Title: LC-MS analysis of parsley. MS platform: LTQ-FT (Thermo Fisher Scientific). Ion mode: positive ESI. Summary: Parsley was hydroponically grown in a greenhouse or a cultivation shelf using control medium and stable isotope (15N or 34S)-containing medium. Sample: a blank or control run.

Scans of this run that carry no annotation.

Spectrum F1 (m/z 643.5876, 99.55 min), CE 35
635.308 / 49; 627.363 / 1000; 626.489 / 504; 625.657 / 462; 609.420 / 56; 608.586 / 82; 601.623 / 55; 600.849 / 60; 599.521 / 120; 598.799 / 146; 597.918 / 282; 594.287 / 64; 584.168 / 166; 574.464 / 62; 573.463 / 105; 570.432 / 48; 565.891 / 49; 553.458 / 53; 545.783 / 93; 539.684 / 110; 527.792 / 73; 523.332 / 87; 515.614 / 78; 504.829 / 80; 501.362 / 65; 483.279 / 47; 459.260 / 379; 447.450 / 85; 409.274 / 46; 373.318 / 53; 352.092 / 75; 343.848 / 57; 331.265 / 82; 265.203 / 85; 257.313 / 49; 221.102 / 45

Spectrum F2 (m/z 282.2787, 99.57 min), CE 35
265.209 / 1000; 247.313 / 826; 212.211 / 41; 198.143 / 42; 191.231 / 47; 184.185 / 49; 177.108 / 47; 165.104 / 41; 163.103 / 78; 149.008 / 95; 135.082 / 64; 109.084 / 45; 95.065 / 60

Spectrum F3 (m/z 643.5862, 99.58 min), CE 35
627.487 / 1000; 626.762 / 591; 625.727 / 524; 609.435 / 264; 608.236 / 160; 603.244 / 83; 601.787 / 86; 598.395 / 185; 597.567 / 291; 587.463 / 77; 585.487 / 134; 584.551 / 70; 573.611 / 425; 570.383 / 65; 568.828 / 72; 567.717 / 181; 556.659 / 107; 555.122 / 96; 552.645 / 127; 547.184 / 106; 533.495 / 71; 503.761 / 124; 493.874 / 69; 483.121 / 139; 459.398 / 242; 456.204 / 107; 443.448 / 75; 431.500 / 147; 418.189 / 64; 382.409 / 93; 379.312 / 64; 371.426 / 90; 336.690 / 81; 331.370 / 85; 282.340 / 76; 205.098 / 77

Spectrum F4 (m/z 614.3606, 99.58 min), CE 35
597.513 / 886; 596.686 / 1000; 595.615 / 510; 583.821 / 77; 583.163 / 89; 581.698 / 51; 579.448 / 68; 578.545 / 102; 577.320 / 99; 570.514 / 72; 568.677 / 86; 567.596 / 67; 565.004 / 58; 554.528 / 76; 553.476 / 89; 550.323 / 77; 540.231 / 54; 539.519 / 49; 538.034 / 54; 526.507 / 49; 525.556 / 76; 510.582 / 79; 453.730 / 69; 451.543 / 59; 421.502 / 70; 415.288 / 386; 375.050 / 77; 361.341 / 77; 355.430 / 54; 347.401 / 50; 315.110 / 84; 313.265 / 59; 309.255 / 59; 283.263 / 56; 265.119 / 81; 223.253 / 96

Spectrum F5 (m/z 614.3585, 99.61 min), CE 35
597.295 / 1000; 596.397 / 251; 595.444 / 336; 583.600 / 48; 579.392 / 155; 577.844 / 100; 568.579 / 136; 567.704 / 142; 565.509 / 59; 555.496 / 78; 551.275 / 46; 547.575 / 48; 441.314 / 88; 425.408 / 46; 415.257 / 175; 309.233 / 42; 287.292 / 41

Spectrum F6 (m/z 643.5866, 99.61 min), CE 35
628.825 / 64; 627.383 / 1000; 626.643 / 481; 625.824 / 478; 611.421 / 63; 608.864 / 208; 607.915 / 116; 599.624 / 108; 598.646 / 98; 597.824 / 74; 596.766 / 110; 585.629 / 236; 576.931 / 82; 573.419 / 339; 569.135 / 65; 567.667 / 110; 523.064 / 159; 515.756 / 60; 485.687 / 82; 471.493 / 62; 459.232 / 378; 449.082 / 93; 446.911 / 91; 421.336 / 74; 418.005 / 65; 413.114 / 63; 411.393 / 91; 399.340 / 63; 371.154 / 83; 369.441 / 100; 331.205 / 188; 325.270 / 120; 315.383 / 85; 300.993 / 98; 277.255 / 67; 255.219 / 103

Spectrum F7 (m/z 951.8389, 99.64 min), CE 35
935.808 / 1000; 933.185 / 44; 701.609 / 88; 697.667 / 150; 683.458 / 104; 431.373 / 52

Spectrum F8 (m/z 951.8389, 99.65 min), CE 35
937.918 / 555; 936.817 / 1000; 935.870 / 174; 934.421 / 47; 702.477 / 107; 701.336 / 50; 699.580 / 86; 698.650 / 325; 697.652 / 122; 683.826 / 43; 682.512 / 42; 656.099 / 42; 654.403 / 66; 653.559 / 165; 432.331 / 41

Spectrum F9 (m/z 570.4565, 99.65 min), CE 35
553.439 / 1000; 552.684 / 448; 551.574 / 163; 539.321 / 478; 538.163 / 62; 535.428 / 79; 534.443 / 58; 525.375 / 56; 524.321 / 51; 521.081 / 44; 465.300 / 54; 371.265 / 379; 330.866 / 77; 315.138 / 68; 301.114 / 67; 265.252 / 54; 221.030 / 80; 177.076 / 68

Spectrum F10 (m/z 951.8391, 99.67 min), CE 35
935.853 / 1000; 934.777 / 72; 932.658 / 70; 920.190 / 44; 701.409 / 127; 698.718 / 44; 697.599 / 127; 683.103 / 74; 449.255 / 48; 431.196 / 118

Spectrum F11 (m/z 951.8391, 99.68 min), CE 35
937.925 / 493; 936.942 / 1000; 936.246 / 236; 934.903 / 98; 907.004 / 110; 702.500 / 106; 701.350 / 68; 699.641 / 111; 698.502 / 260; 697.606 / 89; 686.682 / 58; 684.074 / 120; 654.730 / 48; 653.835 / 220; 432.142 / 107; 431.021 / 86

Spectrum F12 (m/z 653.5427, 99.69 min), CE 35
637.066 / 50; 635.655 / 1000; 634.839 / 349; 608.667 / 49; 607.556 / 67; 599.657 / 102; 593.443 / 42; 565.498 / 67; 471.541 / 62; 443.497 / 72; 439.427 / 52; 425.398 / 49; 403.434 / 47; 401.192 / 106; 389.380 / 91; 383.286 / 148; 323.272 / 85; 201.194 / 56; 191.033 / 43

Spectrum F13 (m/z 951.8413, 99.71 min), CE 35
936.030 / 1000; 935.413 / 492; 933.633 / 82; 932.870 / 93; 701.484 / 134; 697.534 / 328; 685.513 / 47; 683.314 / 52; 433.267 / 48; 430.898 / 95

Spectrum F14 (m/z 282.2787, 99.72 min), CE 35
267.064 / 57; 266.215 / 794; 265.219 / 1000; 248.312 / 610; 247.221 / 714; 212.161 / 47; 198.214 / 53; 191.173 / 52; 184.216 / 50; 177.212 / 101; 170.137 / 42; 164.125 / 52; 163.045 / 93; 156.133 / 58; 151.131 / 47; 150.044 / 44; 149.170 / 103; 142.129 / 50; 139.141 / 41; 137.025 / 45; 135.047 / 107; 128.059 / 49; 123.165 / 62; 121.025 / 60; 109.015 / 101; 97.058 / 44; 95.103 / 73

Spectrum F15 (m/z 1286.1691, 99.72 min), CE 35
1269.093 / 1000; 1268.182 / 518; 1251.511 / 219; 1241.392 / 282; 1240.719 / 175; 1224.934 / 207; 1215.687 / 225; 1213.411 / 366; 1161.753 / 216; 1156.235 / 659; 1101.219 / 244; 1004.593 / 207; 997.879 / 382; 986.597 / 855; 943.762 / 308; 936.090 / 133; 908.357 / 551; 864.672 / 577

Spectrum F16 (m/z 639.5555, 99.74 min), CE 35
622.637 / 51; 621.397 / 947; 611.633 / 249; 406.810 / 546; 389.354 / 1000; 387.281 / 133; 373.283 / 43; 371.372 / 224; 369.243 / 112; 249.255 / 52

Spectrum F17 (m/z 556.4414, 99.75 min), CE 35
539.463 / 1000; 538.576 / 282; 510.490 / 61; 509.395 / 47; 371.230 / 142; 301.022 / 62

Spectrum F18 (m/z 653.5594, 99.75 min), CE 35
636.977 / 65; 635.665 / 1000; 634.820 / 493; 617.612 / 57; 609.895 / 60; 606.410 / 58; 603.489 / 41; 593.402 / 50; 443.302 / 58; 439.445 / 57; 425.273 / 75; 407.109 / 44; 401.269 / 130; 399.262 / 44; 389.354 / 129; 383.360 / 184; 371.242 / 59; 355.023 / 43; 323.253 / 79; 201.057 / 40

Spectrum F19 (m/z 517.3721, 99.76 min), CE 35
499.378 / 1000; 498.272 / 71; 489.446 / 104; 486.379 / 92; 485.330 / 147; 481.075 / 292; 475.994 / 92; 473.674 / 235; 472.439 / 65; 471.412 / 105; 461.309 / 166; 459.408 / 356; 443.280 / 150; 433.291 / 82; 427.064 / 89; 417.303 / 84; 403.768 / 66; 401.060 / 87; 397.343 / 84; 387.245 / 72; 349.017 / 64; 325.157 / 74; 311.244 / 61; 309.154 / 106; 281.298 / 75; 265.126 / 71; 255.074 / 74; 249.148 / 113; 247.757 / 88; 237.196 / 78; 223.284 / 76; 221.011 / 92; 195.093 / 73; 193.042 / 156; 191.030 / 111; 179.130 / 82

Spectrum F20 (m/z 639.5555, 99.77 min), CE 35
621.585 / 1000; 620.754 / 227; 611.677 / 233; 603.486 / 50; 592.893 / 65; 562.872 / 52; 406.800 / 802; 389.307 / 979; 387.260 / 89; 372.826 / 47; 371.375 / 215; 369.338 / 68; 313.065 / 51; 311.313 / 43; 249.262 / 59; 205.135 / 68; 186.962 / 45

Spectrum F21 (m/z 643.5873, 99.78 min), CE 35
626.557 / 321; 625.526 / 1000; 624.890 / 843; 614.611 / 230; 613.479 / 87; 612.556 / 112; 608.293 / 101; 607.513 / 130; 606.894 / 97; 599.657 / 85; 597.615 / 447; 596.692 / 832; 579.410 / 121; 568.997 / 83; 529.529 / 119; 519.506 / 80; 512.953 / 92; 446.199 / 76; 429.284 / 102; 411.270 / 82; 410.012 / 121; 408.924 / 143; 392.421 / 250; 390.677 / 114; 387.682 / 86; 383.129 / 77; 348.134 / 119; 338.797 / 83; 312.378 / 127; 309.168 / 93; 301.289 / 106; 296.260 / 95; 285.133 / 94; 283.257 / 309; 279.301 / 96; 247.196 / 83

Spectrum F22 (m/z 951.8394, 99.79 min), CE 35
937.044 / 314; 935.798 / 1000; 933.554 / 94; 701.545 / 145; 698.632 / 75; 697.659 / 144; 683.214 / 78; 653.696 / 46; 447.171 / 47; 431.181 / 113

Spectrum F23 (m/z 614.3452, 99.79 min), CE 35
605.092 / 54; 597.489 / 1000; 596.663 / 498; 595.671 / 499; 583.741 / 67; 582.653 / 61; 578.801 / 63; 570.388 / 92; 569.527 / 47; 568.378 / 43; 567.539 / 226; 565.195 / 79; 559.636 / 44; 557.586 / 45; 553.046 / 57; 551.069 / 67; 546.360 / 57; 539.362 / 111; 537.343 / 47; 525.527 / 55; 509.510 / 70; 465.438 / 51; 463.198 / 50; 415.266 / 222; 404.063 / 43; 379.260 / 45; 315.351 / 71; 314.097 / 42; 311.150 / 45; 307.314 / 60; 296.055 / 44; 284.267 / 49; 283.290 / 45; 282.337 / 49; 273.285 / 57

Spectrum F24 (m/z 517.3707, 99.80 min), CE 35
502.313 / 51; 499.447 / 1000; 498.526 / 193; 485.279 / 80; 482.565 / 53; 480.852 / 95; 474.383 / 53; 473.448 / 109; 471.299 / 48; 468.729 / 49; 467.406 / 86; 459.542 / 111; 458.676 / 61; 445.250 / 213; 443.233 / 105; 429.273 / 83; 428.261 / 52; 419.355 / 49; 406.454 / 99; 389.429 / 48; 387.206 / 64; 349.222 / 206; 348.006 / 92; 333.685 / 63; 321.393 / 57; 311.126 / 82; 249.135 / 48; 237.011 / 63; 222.816 / 48; 209.139 / 53; 197.074 / 55; 194.939 / 57; 192.991 / 164; 179.002 / 181; 163.191 / 57; 160.097 / 57

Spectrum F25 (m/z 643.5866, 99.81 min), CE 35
626.765 / 57; 625.650 / 1000; 624.722 / 479; 614.491 / 70; 611.834 / 127; 608.229 / 71; 607.445 / 113; 599.421 / 94; 598.456 / 66; 597.617 / 201; 596.773 / 716; 593.608 / 77; 589.715 / 77; 585.625 / 74; 581.285 / 65; 533.325 / 59; 527.054 / 70; 513.145 / 76; 489.419 / 103; 457.220 / 68; 432.898 / 84; 416.990 / 88; 413.757 / 94; 409.713 / 86; 408.999 / 63; 390.309 / 190; 387.396 / 57; 377.259 / 83; 372.310 / 102; 327.375 / 106; 285.311 / 70; 283.260 / 245; 282.301 / 227; 265.114 / 82; 248.728 / 70; 198.147 / 59

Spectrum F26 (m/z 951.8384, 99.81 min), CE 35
936.973 / 418; 935.820 / 1000; 934.534 / 62; 906.275 / 40; 701.422 / 91; 698.712 / 84; 697.583 / 264; 683.292 / 42; 431.098 / 132

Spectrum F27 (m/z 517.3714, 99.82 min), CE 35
501.496 / 67; 500.359 / 289; 499.503 / 1000; 498.661 / 144; 489.451 / 90; 485.360 / 67; 480.058 / 44; 474.540 / 72; 473.539 / 92; 471.564 / 110; 470.934 / 122; 463.467 / 43; 459.351 / 223; 457.432 / 40; 456.444 / 41; 454.450 / 58; 446.513 / 54; 445.293 / 49; 443.469 / 109; 437.463 / 90; 429.213 / 46; 417.513 / 65; 401.441 / 54; 396.224 / 47; 385.356 / 99; 375.206 / 46; 355.286 / 49; 349.262 / 134; 347.208 / 81; 341.275 / 49; 324.339 / 60; 316.947 / 45; 311.186 / 115; 221.072 / 82; 195.042 / 60; 181.066 / 72

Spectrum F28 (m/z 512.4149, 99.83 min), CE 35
495.234 / 1000; 327.239 / 53

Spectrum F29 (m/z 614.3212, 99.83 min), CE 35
597.339 / 1000; 596.407 / 454; 595.475 / 561; 593.298 / 41; 586.443 / 45; 585.222 / 47; 583.325 / 50; 582.346 / 51; 581.717 / 48; 578.725 / 85; 571.533 / 43; 569.571 / 75; 568.406 / 93; 567.445 / 136; 565.675 / 50; 558.273 / 54; 555.810 / 49; 553.410 / 108; 551.585 / 46; 547.659 / 44; 537.291 / 42; 533.178 / 41; 526.581 / 80; 509.113 / 60; 464.450 / 65; 445.530 / 43; 415.196 / 160; 398.271 / 50; 375.458 / 53; 363.196 / 51; 353.330 / 61; 283.340 / 68; 270.264 / 50; 221.210 / 70

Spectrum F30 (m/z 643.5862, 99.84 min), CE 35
627.081 / 137; 626.430 / 386; 625.592 / 949; 624.719 / 1000; 616.652 / 140; 607.738 / 100; 607.031 / 129; 600.289 / 100; 599.403 / 89; 598.496 / 186; 597.701 / 357; 596.852 / 931; 594.228 / 140; 588.752 / 172; 583.116 / 116; 567.000 / 120; 556.324 / 111; 555.388 / 159; 551.125 / 108; 520.383 / 87; 511.317 / 251; 467.572 / 184; 422.193 / 91; 408.785 / 219; 391.409 / 173; 390.016 / 115; 389.219 / 118; 381.359 / 95; 373.262 / 100; 372.044 / 104; 325.220 / 92; 307.352 / 106; 284.345 / 211; 267.137 / 89; 259.185 / 132; 250.013 / 106

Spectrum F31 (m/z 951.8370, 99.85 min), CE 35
936.869 / 422; 935.825 / 1000; 934.116 / 69; 702.568 / 41; 701.518 / 215; 698.666 / 85; 697.598 / 241; 683.112 / 87; 653.653 / 81; 433.114 / 56; 431.122 / 161

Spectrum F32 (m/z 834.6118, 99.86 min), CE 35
817.015 / 152; 815.971 / 102; 635.360 / 1000; 591.512 / 46; 265.089 / 45

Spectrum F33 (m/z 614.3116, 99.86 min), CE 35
597.462 / 1000; 596.526 / 627; 595.472 / 580; 583.076 / 134; 581.653 / 73; 578.722 / 68; 570.470 / 67; 569.642 / 80; 568.531 / 189; 567.675 / 368; 564.596 / 77; 563.520 / 88; 559.006 / 78; 555.659 / 85; 554.775 / 173; 552.901 / 65; 551.491 / 76; 536.247 / 62; 528.509 / 150; 511.524 / 81; 509.796 / 94; 508.945 / 104; 490.924 / 104; 471.549 / 91; 451.279 / 87; 443.515 / 71; 415.169 / 289; 371.745 / 63; 366.964 / 61; 361.274 / 103; 327.243 / 65; 303.027 / 108; 287.313 / 102; 261.311 / 76; 224.106 / 94; 205.071 / 78

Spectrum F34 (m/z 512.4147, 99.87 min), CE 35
495.257 / 1000; 327.357 / 62

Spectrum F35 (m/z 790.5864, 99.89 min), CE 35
773.848 / 60; 773.162 / 302; 771.755 / 154; 677.512 / 42; 591.417 / 1000; 503.438 / 58; 501.323 / 42; 327.353 / 42; 309.141 / 61

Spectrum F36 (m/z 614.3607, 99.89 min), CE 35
597.364 / 1000; 596.464 / 325; 595.531 / 170; 586.461 / 40; 583.593 / 51; 578.637 / 48; 577.622 / 64; 568.775 / 108; 567.665 / 145; 555.516 / 69; 553.578 / 44; 539.746 / 64; 523.204 / 46; 509.518 / 53; 503.337 / 60; 490.323 / 52; 469.110 / 45; 415.269 / 133; 389.293 / 43; 340.989 / 53; 331.369 / 86; 311.370 / 75; 283.142 / 48

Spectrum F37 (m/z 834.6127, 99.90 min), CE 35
817.506 / 190; 816.604 / 229; 815.266 / 57; 802.658 / 41; 763.600 / 43; 661.667 / 41; 635.386 / 1000; 591.412 / 88; 547.611 / 59; 415.409 / 43; 353.142 / 57; 283.180 / 50; 265.163 / 43

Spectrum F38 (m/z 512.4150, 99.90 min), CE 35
495.262 / 1000; 327.256 / 65

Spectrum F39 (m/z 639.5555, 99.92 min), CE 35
622.565 / 588; 621.568 / 701; 612.515 / 134; 611.565 / 244; 594.632 / 810; 407.947 / 118; 406.968 / 610; 406.119 / 123; 390.428 / 212; 389.229 / 1000; 387.437 / 156; 386.790 / 95; 372.442 / 93; 371.261 / 203; 370.360 / 53; 369.357 / 61; 283.285 / 64; 282.282 / 667; 265.303 / 59; 249.315 / 40; 247.310 / 52; 219.144 / 55; 205.144 / 62

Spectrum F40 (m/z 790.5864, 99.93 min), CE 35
773.464 / 218; 772.816 / 89; 772.199 / 50; 734.691 / 44; 733.599 / 54; 591.348 / 1000; 537.528 / 40; 485.046 / 57; 440.899 / 42; 353.083 / 44; 309.112 / 91
